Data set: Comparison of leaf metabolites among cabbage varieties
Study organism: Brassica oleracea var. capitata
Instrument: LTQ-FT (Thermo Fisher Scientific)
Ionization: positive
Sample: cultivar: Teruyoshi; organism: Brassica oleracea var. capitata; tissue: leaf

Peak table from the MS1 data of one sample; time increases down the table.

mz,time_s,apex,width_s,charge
224.185,1840,1.5e4,38,-
249.206,1840,1.5e4,21,-
726.345,1840,9.2e3,9,-
1133.743,1840,7.6e3,14,-
309.997,1842,1.3e4,53,-
239.212,1842,7.1e3,8,-
380.022,1844,2.1e4,113,-
378.017,1849,7.9e3,51,-
811.401,1854,2.5e4,92,-
249.206,1857,1.9e4,39,-
308.000,1857,1.7e4,10,-
540.622,1857,4.9e3,15,-
142.097,1859,1.2e4,63,-
199.029,1859,1.1e4,41,-
1118.764,1859,9.0e3,17,-
608.266,1859,8.5e3,19,-
382.019,1859,7.6e3,28,-
224.185,1863,1.6e4,8,-
1119.768,1863,1.1e4,26,-
381.026,1863,7.1e3,50,-
612.288,1865,8.9e3,29,-
309.997,1868,1.2e4,12,-
611.263,1868,7.9e3,35,-
470.356,1873,3.1e4,81,-
493.114,1873,1.2e4,13,-
376.021,1873,6.9e3,52,-
224.185,1875,1.6e4,15,-
811.878,1875,8.4e3,39,-
382.029,1884,2.4e4,21,-
1101.736,1884,1.1e4,29,-
308.000,1886,1.7e4,28,-
1104.705,1886,1.2e4,33,-
540.928,1886,9.0e3,46,-
235.185,1886,6.3e3,46,-
381.035,1888,3.3e4,35,-
641.270,1888,1.6e4,67,-
249.206,1890,2.2e4,17,-
224.185,1890,1.5e4,36,-
726.376,1892,1.1e4,15,-
811.439,1892,7.4e3,50,-
